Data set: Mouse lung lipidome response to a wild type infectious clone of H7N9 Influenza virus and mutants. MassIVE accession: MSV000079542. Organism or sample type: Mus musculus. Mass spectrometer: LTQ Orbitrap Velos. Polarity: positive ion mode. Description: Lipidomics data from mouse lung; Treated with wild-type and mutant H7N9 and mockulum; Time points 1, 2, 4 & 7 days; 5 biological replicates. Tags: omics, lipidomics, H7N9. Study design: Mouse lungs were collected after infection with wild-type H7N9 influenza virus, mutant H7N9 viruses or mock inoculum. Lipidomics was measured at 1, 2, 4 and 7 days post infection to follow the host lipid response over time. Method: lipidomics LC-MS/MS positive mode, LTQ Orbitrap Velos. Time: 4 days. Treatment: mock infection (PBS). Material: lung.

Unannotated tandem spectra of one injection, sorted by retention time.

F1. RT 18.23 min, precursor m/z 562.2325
- intense, over 20%: 366.302 / 421.341 / 445.333 / 461.330 / 502.402 / 504.422 / 544.494 / 545.406
- moderate, 5 to 20%: 364.286 / 458.207 / 499.443 / 517.180 / 526.367 / 543.705

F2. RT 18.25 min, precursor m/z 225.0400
- intense, over 20%: 207.142 / 208.967
- moderate, 5 to 20%: 179.216 / 183.026 / 189.173
- faint, up to 5%: 105.128 / 113.118 / 123.138 / 141.100 / 149.162 / 151.112 / 165.119 / 208.084 / 211.027

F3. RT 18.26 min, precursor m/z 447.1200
- intense, over 20%: 149.044 / 343.014 / 359.027 / 361.024
- moderate, 5 to 20%: 150.043 / 151.041 / 259.010 / 326.983 / 341.017 / 342.017 / 360.027 / 391.104 / 431.082
- faint, up to 5%: 167.055

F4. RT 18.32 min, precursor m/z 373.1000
- intense, over 20%: 283.262 / 284.265 / 287.005 / 357.066
- moderate, 5 to 20%: 285.009 / 286.009
- faint, up to 5%: 111.044 / 187.094 / 195.035 / 196.038 / 197.040 / 263.237 / 268.996 / 301.058

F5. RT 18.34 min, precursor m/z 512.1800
- intense, over 20%: 375.149 / 449.203 / 466.538 / 467.173 / 493.346 / 494.393 / 495.364
- moderate, 5 to 20%: 184.054 / 299.085 / 301.132 / 373.122 / 374.179 / 431.382 / 448.220

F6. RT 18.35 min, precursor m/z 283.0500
- intense, over 20%: 283.047
- faint, up to 5%: 95.085 / 104.992 / 109.101 / 121.100 / 123.116 / 149.133 / 157.999 / 191.022 / 247.244 / 252.268 / 264.265 / 265.213 / 267.016

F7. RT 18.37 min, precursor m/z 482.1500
- intense, over 20%: 104.069 / 421.270 / 437.348 / 464.360 / 465.423
- moderate, 5 to 20%: 168.062 / 181.136 / 184.076 / 240.190 / 341.298 / 361.313 / 419.321 / 422.427 / 463.651

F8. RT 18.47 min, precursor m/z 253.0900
- intense, over 20%: 59.077 / 195.004 / 211.020 / 217.138 / 235.179
- moderate, 5 to 20%: 137.140 / 141.091 / 151.185 / 165.133 / 169.087 / 193.041 / 207.203 / 236.176
- faint, up to 5%: 234.129

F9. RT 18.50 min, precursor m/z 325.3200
- intense, over 20%: 307.182
- moderate, 5 to 20%: 123.048 / 137.042 / 179.134 / 207.087 / 265.005 / 267.103 / 280.284 / 283.282 / 289.309 / 293.263 / 308.218
- faint, up to 5%: 151.119 / 211.212

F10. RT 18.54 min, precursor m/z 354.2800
- intense, over 20%: 103.055 / 175.065 / 337.221
- moderate, 5 to 20%: 336.296
- faint, up to 5%: 266.971 / 294.306 / 296.230 / 309.263 / 337.861

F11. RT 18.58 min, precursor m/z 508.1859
- intense, over 20%: 371.060 / 445.096 / 463.006
- moderate, 5 to 20%: 148.923 / 167.043 / 222.971 / 297.037 / 421.249 / 490.356
- faint, up to 5%: 367.319 / 463.680 / 473.354 / 489.373 / 491.244

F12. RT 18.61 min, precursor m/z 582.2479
- intense, over 20%: 377.090 / 433.152
- moderate, 5 to 20%: 244.996 / 321.027
- faint, up to 5%: 147.020 / 481.128 / 537.191

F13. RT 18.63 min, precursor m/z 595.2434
- intense, over 20%: 184.072
- moderate, 5 to 20%: 100.112 / 135.869 / 145.923 / 185.076 / 312.010 / 481.054 / 493.310 / 538.919
- faint, up to 5%: 172.915 / 192.236 / 316.081

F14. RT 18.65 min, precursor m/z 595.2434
- intense, over 20%: 184.014 / 454.308 / 535.035 / 537.407 / 576.602 / 577.379 / 586.127
- moderate, 5 to 20%: 495.446 / 508.318 / 532.421 / 536.751 / 549.703 / 550.525 / 578.378

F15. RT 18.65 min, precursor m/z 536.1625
- intense, over 20%: 147.020 / 321.027 / 377.090
- moderate, 5 to 20%: 117.010 / 149.044 / 165.030 / 173.080 / 175.015 / 241.061 / 281.050 / 282.050 / 299.060 / 300.061 / 481.129

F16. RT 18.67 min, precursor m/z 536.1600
- intense, over 20%: 149.044 / 173.080 / 281.050 / 299.060 / 364.259 / 415.035
- moderate, 5 to 20%: 99.044 / 167.054 / 184.072 / 221.083 / 341.016 / 344.974 / 359.027 / 476.868

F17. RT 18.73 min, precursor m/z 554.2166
- intense, over 20%: 536.415 / 537.268
- moderate, 5 to 20%: 433.240 / 491.391 / 494.362 / 509.445
- faint, up to 5%: 341.050 / 413.331 / 449.131 / 451.493 / 467.528 / 496.473 / 535.431 / 538.095

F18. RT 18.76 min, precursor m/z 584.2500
- intense, over 20%: 377.090 / 433.152
- moderate, 5 to 20%: 244.996 / 321.027 / 379.095 / 435.158
- faint, up to 5%: 133.086 / 147.020 / 378.091 / 434.156 / 483.123 / 539.188

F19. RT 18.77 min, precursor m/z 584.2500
- intense, over 20%: 433.168
- moderate, 5 to 20%: 434.139 / 435.147 / 539.219
- faint, up to 5%: 538.578 / 567.497

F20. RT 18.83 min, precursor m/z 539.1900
- intense, over 20%: 147.020 / 321.027 / 377.090
- moderate, 5 to 20%: 149.044 / 165.030 / 283.047 / 300.061 / 301.057 / 302.058 / 379.094 / 418.033 / 420.853 / 483.126 / 539.184

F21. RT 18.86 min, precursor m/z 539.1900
- intense, over 20%: 377.105 / 433.200 / 483.160
- moderate, 5 to 20%: 378.052 / 379.115 / 435.201 / 506.136 / 521.479 / 522.175
- faint, up to 5%: 282.136 / 434.212 / 482.304 / 493.512 / 520.451

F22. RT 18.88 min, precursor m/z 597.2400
- intense, over 20%: 456.472 / 457.222 / 533.575 / 534.548 / 536.596 / 537.542 / 538.489 / 539.415 / 551.551 / 578.519 / 579.427
- moderate, 5 to 20%: 499.571 / 516.689 / 552.518

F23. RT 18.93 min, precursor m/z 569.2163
- intense, over 20%: 195.040
- moderate, 5 to 20%: 122.028 / 144.943 / 158.850 / 184.073 / 227.083 / 266.296 / 335.060 / 358.744 / 373.129 / 455.044 / 477.176 / 513.152 / 513.981

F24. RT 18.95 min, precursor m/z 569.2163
- intense, over 20%: 465.215 / 513.162
- moderate, 5 to 20%: 195.067 / 464.401 / 482.164 / 506.529 / 523.690 / 524.559 / 533.243 / 551.462 / 552.589 / 560.138
- faint, up to 5%: 510.446 / 550.513

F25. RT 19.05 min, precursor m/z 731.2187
- intense, over 20%: 116.967 / 184.073 / 195.035
- moderate, 5 to 20%: 273.875 / 572.564
- faint, up to 5%: 125.014 / 158.869 / 224.742 / 277.288 / 449.136

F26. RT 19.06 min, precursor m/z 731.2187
- intense, over 20%: 194.914 / 713.575
- moderate, 5 to 20%: 184.051 / 546.488 / 590.615 / 633.564 / 646.373 / 687.445 / 699.453 / 712.575
- faint, up to 5%: 503.311 / 673.284 / 675.478 / 714.448

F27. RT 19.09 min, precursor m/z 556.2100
- intense, over 20%: 415.382 / 493.350 / 511.322 / 538.416 / 539.415
- moderate, 5 to 20%: 307.302 / 433.095 / 475.426 / 482.211 / 496.400 / 498.301 / 512.336 / 513.498 / 548.062

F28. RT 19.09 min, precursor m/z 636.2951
- intense, over 20%: 100.112 / 184.072
- moderate, 5 to 20%: 377.089 / 433.151 / 533.338 / 592.410
- faint, up to 5%: 124.999 / 321.026

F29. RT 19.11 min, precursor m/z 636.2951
- intense, over 20%: 183.977 / 433.153 / 581.230 / 592.445
- moderate, 5 to 20%: 451.420 / 495.523 / 537.253 / 577.347 / 578.395 / 591.510 / 617.641 / 618.439 / 619.472
- faint, up to 5%: 533.422

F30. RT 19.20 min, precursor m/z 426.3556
- intense, over 20%: 265.183 / 367.278 / 381.331 / 408.293 / 426.351
- moderate, 5 to 20%: 241.131 / 247.168 / 255.118 / 269.095 / 283.193 / 297.231 / 311.192 / 368.244 / 409.299

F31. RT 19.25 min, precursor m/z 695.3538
- intense, over 20%: 184.003 / 510.367 / 610.364 / 631.716 / 633.746 / 636.565 / 637.488 / 651.510 / 660.492 / 662.557 / 663.697 / 676.768 / 677.547 / 678.578

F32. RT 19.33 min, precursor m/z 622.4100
- intense, over 20%: 185.097 / 186.101 / 187.093
- moderate, 5 to 20%: 126.024 / 135.080 / 184.072 / 578.419
- faint, up to 5%: 127.033 / 128.020 / 136.083 / 188.100 / 261.105 / 262.108 / 519.345

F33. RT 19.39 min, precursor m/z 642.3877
- intense, over 20%: 191.995 / 192.056 / 555.320
- moderate, 5 to 20%: 148.006 / 159.077 / 251.069 / 299.081 / 414.308 / 642.388
- faint, up to 5%: 164.001 / 165.009 / 283.086 / 413.301 / 583.315

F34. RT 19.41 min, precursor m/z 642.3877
- intense, over 20%: 555.337 / 583.356
- moderate, 5 to 20%: 191.973 / 414.232 / 539.351 / 556.335 / 598.420
- faint, up to 5%: 283.049 / 342.167 / 386.249 / 582.471 / 584.347 / 624.454 / 625.457

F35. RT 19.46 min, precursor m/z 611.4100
- intense, over 20%: 221.083 / 355.068 / 356.069
- moderate, 5 to 20%: 149.044 / 222.084 / 239.093 / 281.050 / 285.008 / 286.009 / 299.060 / 300.061 / 401.983 / 416.034 / 426.327

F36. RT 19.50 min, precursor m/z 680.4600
- intense, over 20%: 622.498 / 662.432
- moderate, 5 to 20%: 495.423 / 539.263 / 621.472 / 636.564 / 663.408
- faint, up to 5%: 184.006 / 582.485 / 617.442 / 620.464 / 623.469 / 635.455 / 637.467

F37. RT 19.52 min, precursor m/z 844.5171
- intense, over 20%: 299.133 / 659.575 / 826.557 / 827.588
- moderate, 5 to 20%: 291.244 / 335.240 / 343.187 / 431.184 / 475.279 / 563.398 / 701.355 / 703.560 / 784.071 / 808.594

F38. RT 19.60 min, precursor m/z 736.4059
- intense, over 20%: 183.977 / 184.995 / 551.472 / 637.417 / 676.216 / 718.346 / 719.140
- moderate, 5 to 20%: 420.047 / 595.470 / 638.503 / 691.696 / 692.604 / 704.507 / 727.895

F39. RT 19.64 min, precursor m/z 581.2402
- intense, over 20%: 337.023 / 393.086 / 469.116 / 525.179 / 526.183 / 581.241
- moderate, 5 to 20%: 147.117 / 239.046 / 394.089 / 470.120
- faint, up to 5%: 189.163 / 295.109 / 338.027 / 413.054

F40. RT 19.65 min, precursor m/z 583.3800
- intense, over 20%: 219.173 / 394.088 / 395.090 / 471.121 / 526.180 / 527.183
- moderate, 5 to 20%: 337.022 / 338.026 / 339.027 / 393.084 / 470.118
- faint, up to 5%: 147.116 / 239.046 / 240.049

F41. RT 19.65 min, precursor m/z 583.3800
- intense, over 20%: 219.151 / 526.245 / 527.213
- faint, up to 5%: 203.076 / 434.167 / 454.305 / 470.196 / 471.247 / 510.334 / 525.299 / 528.096

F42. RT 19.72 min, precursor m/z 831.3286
- intense, over 20%: 116.968 / 184.072 / 195.035
- moderate, 5 to 20%: 207.997 / 263.155 / 465.022 / 525.156 / 659.269
- faint, up to 5%: 308.038 / 357.311 / 417.917 / 599.046 / 649.610 / 685.310

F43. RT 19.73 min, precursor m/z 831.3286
- intense, over 20%: 194.956
- moderate, 5 to 20%: 645.626 / 646.609 / 659.411 / 812.534 / 813.495
- faint, up to 5%: 183.963 / 690.650 / 733.661 / 743.538 / 744.585 / 771.467 / 786.635 / 799.609

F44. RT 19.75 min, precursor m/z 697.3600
- intense, over 20%: 637.330
- moderate, 5 to 20%: 512.377 / 599.648 / 638.493 / 653.432 / 679.458
- faint, up to 5%: 465.384 / 535.450 / 573.394 / 609.470 / 639.393 / 652.684 / 659.600 / 670.666

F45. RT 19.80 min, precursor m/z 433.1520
- intense, over 20%: 279.050 / 320.941 / 335.110 / 377.065
- moderate, 5 to 20%: 215.044 / 271.240
- faint, up to 5%: 159.016 / 213.117 / 223.021 / 244.928 / 322.944 / 335.914 / 415.360

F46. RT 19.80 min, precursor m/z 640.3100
- intense, over 20%: 527.183 / 528.186 / 583.246 / 584.249
- moderate, 5 to 20%: 395.090 / 640.308
- faint, up to 5%: 338.027 / 339.028 / 394.087 / 396.092 / 471.120 / 472.124 / 526.183 / 582.244

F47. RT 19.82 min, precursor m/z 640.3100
- intense, over 20%: 583.314 / 584.244
- moderate, 5 to 20%: 582.346 / 584.916
- faint, up to 5%: 526.198 / 527.218 / 528.240 / 581.367

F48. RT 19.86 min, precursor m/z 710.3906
- intense, over 20%: 525.436 / 569.558 / 637.417 / 674.406 / 678.508 / 692.508 / 693.511
- moderate, 5 to 20%: 623.331 / 634.397 / 638.402 / 647.642 / 652.453 / 660.658 / 666.512

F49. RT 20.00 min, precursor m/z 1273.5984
- intense, over 20%: 581.240 / 637.293
- moderate, 5 to 20%: 525.215
- faint, up to 5%: 469.206 / 638.368 / 1186.927

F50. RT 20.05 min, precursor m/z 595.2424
- intense, over 20%: 454.379 / 488.060 / 535.316 / 536.190 / 539.175 / 576.639 / 577.466 / 578.352
- moderate, 5 to 20%: 184.125 / 497.556 / 537.362 / 549.477 / 550.536 / 551.408

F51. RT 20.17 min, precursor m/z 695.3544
- intense, over 20%: 184.057 / 292.197 / 510.449 / 531.957 / 596.735 / 597.635 / 621.029 / 635.303 / 651.485 / 657.537 / 663.544 / 676.430 / 677.492 / 686.601

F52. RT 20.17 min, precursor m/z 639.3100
- intense, over 20%: 527.183 / 582.243 / 583.246
- moderate, 5 to 20%: 393.084 / 394.088 / 395.090 / 526.181 / 639.307
- faint, up to 5%: 184.072 / 337.021 / 338.026 / 339.028 / 471.121 / 525.174

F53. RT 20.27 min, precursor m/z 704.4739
- intense, over 20%: 183.984 / 519.485 / 563.417 / 646.493 / 660.700 / 686.470 / 687.521
- moderate, 5 to 20%: 592.531 / 606.642 / 617.409 / 659.520 / 668.511 / 672.427 / 674.509

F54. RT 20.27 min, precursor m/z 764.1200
- intense, over 20%: 184.072
- moderate, 5 to 20%: 160.859 / 185.076 / 570.150
- faint, up to 5%: 106.846 / 124.984 / 183.164 / 244.783 / 250.728 / 443.475 / 453.220 / 458.202 / 572.041 / 748.884

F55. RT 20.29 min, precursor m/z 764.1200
- intense, over 20%: 578.682 / 579.621 / 623.522 / 745.657 / 746.542
- moderate, 5 to 20%: 183.994 / 570.238 / 577.719 / 665.651 / 666.550 / 687.617 / 703.405 / 704.563 / 732.240

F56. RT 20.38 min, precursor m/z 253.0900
- intense, over 20%: 195.065 / 211.121 / 217.190 / 235.160
- moderate, 5 to 20%: 141.122 / 175.136 / 177.138 / 193.117 / 207.190 / 212.030
- faint, up to 5%: 151.133 / 165.088 / 169.055 / 225.188

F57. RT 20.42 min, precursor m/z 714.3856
- intense, over 20%: 369.181 / 557.204 / 613.266 / 669.328
- moderate, 5 to 20%: 313.118
- faint, up to 5%: 181.025 / 245.093 / 283.108 / 283.262 / 339.170 / 353.185 / 383.195 / 501.140

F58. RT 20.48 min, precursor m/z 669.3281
- intense, over 20%: 181.025 / 313.119 / 369.181 / 557.204 / 613.266
- moderate, 5 to 20%: 189.030 / 227.046 / 241.061 / 245.093 / 283.108 / 501.142
- faint, up to 5%: 147.116 / 175.015 / 257.056

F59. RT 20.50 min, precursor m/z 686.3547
- intense, over 20%: 149.044 / 184.072 / 343.014 / 359.026 / 361.025
- moderate, 5 to 20%: 221.083 / 225.041 / 285.007 / 341.016 / 355.068 / 356.067 / 357.066 / 360.028 / 431.083

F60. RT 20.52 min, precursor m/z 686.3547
- intense, over 20%: 429.093 / 430.065 / 431.117 / 668.634 / 669.430
- moderate, 5 to 20%: 184.045 / 342.042 / 343.121 / 355.032 / 357.050 / 432.090 / 545.506 / 546.511 / 588.558

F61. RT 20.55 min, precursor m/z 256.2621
- intense, over 20%: 102.137 / 116.153 / 200.140 / 211.170 / 220.201 / 238.257 / 239.201 / 256.261
- moderate, 5 to 20%: 142.187 / 156.016 / 158.131 / 196.151 / 198.112 / 210.263

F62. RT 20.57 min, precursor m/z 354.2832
- intense, over 20%: 103.045 / 175.060 / 337.239
- moderate, 5 to 20%: 336.246
- faint, up to 5%: 137.140 / 151.128 / 163.209 / 165.142 / 266.930 / 309.300 / 318.246 / 319.361

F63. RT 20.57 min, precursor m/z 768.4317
- intense, over 20%: 100.112 / 369.181 / 613.266 / 669.329
- moderate, 5 to 20%: 184.072 / 313.119 / 557.203
- faint, up to 5%: 181.024 / 245.093 / 283.108 / 383.199 / 501.133 / 705.373

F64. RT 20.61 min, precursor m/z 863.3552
- intense, over 20%: 669.352
- moderate, 5 to 20%: 194.934 / 678.672 / 845.590
- faint, up to 5%: 207.958 / 309.240 / 655.665 / 656.726 / 670.239 / 677.602 / 764.733 / 775.619 / 776.543 / 846.682

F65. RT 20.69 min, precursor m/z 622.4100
- intense, over 20%: 185.097 / 186.101 / 187.093 / 578.419
- moderate, 5 to 20%: 135.080 / 184.072 / 577.421
- faint, up to 5%: 126.024 / 136.083 / 229.087 / 231.082 / 519.346 / 576.420 / 622.407

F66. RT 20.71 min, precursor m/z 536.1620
- intense, over 20%: 149.044 / 281.050 / 299.060 / 344.974 / 415.035
- moderate, 5 to 20%: 167.055 / 184.072 / 221.083 / 223.062 / 326.964 / 341.016 / 359.027
- faint, up to 5%: 147.065 / 239.094

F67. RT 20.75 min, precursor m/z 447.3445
- intense, over 20%: 141.060 / 289.103 / 307.155 / 429.258 / 431.126
- moderate, 5 to 20%: 99.079 / 149.056 / 387.379 / 389.279 / 430.214
- faint, up to 5%: 283.294 / 287.926 / 342.233 / 402.367

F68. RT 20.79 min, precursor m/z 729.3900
- intense, over 20%: 670.439 / 671.461 / 711.492
- moderate, 5 to 20%: 631.639 / 669.559 / 697.662
- faint, up to 5%: 458.101 / 544.460 / 625.406 / 642.437 / 644.453 / 653.292 / 686.433 / 693.457

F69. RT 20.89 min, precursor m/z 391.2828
- intense, over 20%: 113.102 / 148.985 / 166.985 / 261.100 / 279.148
- moderate, 5 to 20%: 195.051 / 251.058 / 373.337 / 374.239
- faint, up to 5%: 257.288 / 260.108 / 285.320 / 331.247 / 333.184

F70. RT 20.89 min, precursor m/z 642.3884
- intense, over 20%: 159.077 / 164.001 / 192.055 / 299.081 / 414.308 / 555.320
- moderate, 5 to 20%: 148.005 / 165.008 / 191.047 / 191.995 / 207.078 / 279.228 / 283.085 / 413.300

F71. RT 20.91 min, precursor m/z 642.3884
- intense, over 20%: 555.336
- moderate, 5 to 20%: 414.335 / 539.362 / 556.309 / 583.374 / 598.487
- faint, up to 5%: 191.967 / 283.108 / 342.000 / 386.191 / 540.341 / 582.444 / 624.484 / 625.563

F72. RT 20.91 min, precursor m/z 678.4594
- intense, over 20%: 184.072
- moderate, 5 to 20%: 575.381 / 634.462 / 678.453
- faint, up to 5%: 168.081 / 185.097 / 195.772 / 201.069 / 230.259 / 291.230 / 341.293 / 493.391 / 504.474 / 549.713

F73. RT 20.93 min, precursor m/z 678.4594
- intense, over 20%: 184.084 / 493.395 / 537.486 / 634.507 / 660.499 / 661.486
- moderate, 5 to 20%: 580.673 / 615.639 / 618.073 / 619.454 / 620.577 / 633.554 / 646.509 / 669.410

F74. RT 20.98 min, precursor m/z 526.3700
- intense, over 20%: 104.107 / 184.072 / 185.076 / 186.077 / 526.375
- moderate, 5 to 20%: 105.110 / 508.363
- faint, up to 5%: 106.111 / 124.999 / 199.132 / 258.108 / 283.262 / 343.310 / 470.119

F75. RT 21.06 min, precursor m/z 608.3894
- intense, over 20%: 184.003 / 467.359 / 590.364
- moderate, 5 to 20%: 548.437 / 549.424 / 550.460 / 591.529
- faint, up to 5%: 366.322 / 510.473 / 524.490 / 532.556 / 545.597 / 552.608 / 563.564

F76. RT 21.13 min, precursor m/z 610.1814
- intense, over 20%: 184.072 / 221.083 / 285.008 / 299.060 / 355.068
- moderate, 5 to 20%: 149.044 / 185.076 / 239.094 / 266.998 / 281.050 / 344.974 / 400.983 / 415.035 / 418.993

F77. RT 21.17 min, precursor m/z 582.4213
- intense, over 20%: 441.402 / 519.461 / 524.550 / 526.250 / 564.508 / 565.428
- moderate, 5 to 20%: 439.397 / 440.465 / 501.546 / 523.425 / 525.207 / 527.332 / 537.536
- faint, up to 5%: 522.334

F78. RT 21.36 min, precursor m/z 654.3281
- intense, over 20%: 636.424 / 637.361
- moderate, 5 to 20%: 469.476 / 546.498 / 567.243 / 591.521 / 609.607 / 610.511 / 618.279
- faint, up to 5%: 283.324 / 341.296 / 513.470 / 548.483 / 555.568

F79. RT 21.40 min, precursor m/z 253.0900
- intense, over 20%: 195.071 / 211.015 / 217.177 / 235.192
- moderate, 5 to 20%: 169.111 / 192.996 / 197.233 / 207.190
- faint, up to 5%: 123.088 / 175.191 / 177.031 / 189.184 / 212.210 / 236.252

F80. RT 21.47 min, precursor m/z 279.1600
- intense, over 20%: 148.974 / 205.055 / 261.149
- moderate, 5 to 20%: 151.130 / 167.099 / 221.199 / 243.192
- faint, up to 5%: 177.107 / 217.153 / 219.185 / 223.166 / 237.240 / 251.209 / 262.149

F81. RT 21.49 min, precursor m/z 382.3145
- intense, over 20%: 103.047 / 175.056 / 337.035 / 364.327
- moderate, 5 to 20%: 322.268 / 347.357 / 365.219
- faint, up to 5%: 220.116 / 235.158 / 264.210 / 277.039 / 284.177 / 327.121 / 338.409

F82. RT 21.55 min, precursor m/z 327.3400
- intense, over 20%: 98.984 / 174.991
- faint, up to 5%: 95.085 / 109.101 / 153.069 / 164.982 / 218.260 / 233.034 / 250.999 / 268.863 / 280.715

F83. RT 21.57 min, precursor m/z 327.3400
- intense, over 20%: 250.929
- moderate, 5 to 20%: 174.937 / 253.186 / 267.265 / 282.341 / 309.175
- faint, up to 5%: 197.066 / 251.915 / 268.249 / 281.227 / 285.274 / 291.271 / 295.233 / 310.170

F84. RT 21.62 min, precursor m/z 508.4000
- intense, over 20%: 307.139 / 445.288 / 463.318
- moderate, 5 to 20%: 367.307 / 448.309 / 490.284 / 508.392
- faint, up to 5%: 167.029 / 305.205 / 421.243 / 446.264 / 449.281 / 450.353 / 491.377

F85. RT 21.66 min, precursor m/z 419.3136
- intense, over 20%: 127.045 / 275.075 / 293.144 / 401.308
- moderate, 5 to 20%: 149.071 / 166.921 / 265.305 / 279.146 / 307.207 / 356.270 / 359.338 / 363.295 / 374.253 / 402.252

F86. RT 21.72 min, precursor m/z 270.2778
- intense, over 20%: 158.077 / 252.090 / 253.160
- moderate, 5 to 20%: 104.050 / 210.117 / 211.262 / 225.222 / 228.079 / 234.254 / 235.128 / 261.155
- faint, up to 5%: 138.050 / 141.147 / 212.059

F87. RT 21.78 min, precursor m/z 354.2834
- intense, over 20%: 103.023 / 175.036 / 337.210
- moderate, 5 to 20%: 295.135 / 336.256
- faint, up to 5%: 123.111 / 151.125 / 163.060 / 267.009 / 294.275 / 309.141 / 313.139 / 318.340 / 319.283

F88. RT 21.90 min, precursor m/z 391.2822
- intense, over 20%: 113.077 / 148.984 / 166.914 / 260.945 / 279.131
- moderate, 5 to 20%: 195.088 / 373.284
- faint, up to 5%: 133.057 / 285.290 / 328.216 / 331.253 / 345.115 / 346.304 / 374.183

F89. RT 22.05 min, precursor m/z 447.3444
- intense, over 20%: 141.063 / 289.089 / 307.134 / 429.273 / 431.077
- moderate, 5 to 20%: 85.107 / 342.902 / 384.365 / 386.966 / 389.205 / 402.266 / 403.219 / 430.280 / 447.343

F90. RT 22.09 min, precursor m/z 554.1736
- intense, over 20%: 491.450 / 509.504 / 536.465 / 537.488
- moderate, 5 to 20%: 371.197 / 413.475 / 473.451 / 535.486
- faint, up to 5%: 343.223 / 490.820 / 493.329 / 496.506 / 518.313 / 538.675

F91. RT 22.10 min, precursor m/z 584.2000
- intense, over 20%: 371.035 / 372.064 / 373.048
- moderate, 5 to 20%: 357.027 / 521.139
- faint, up to 5%: 222.969 / 223.994 / 224.994 / 355.036 / 373.960 / 447.016 / 520.227 / 539.185 / 566.476
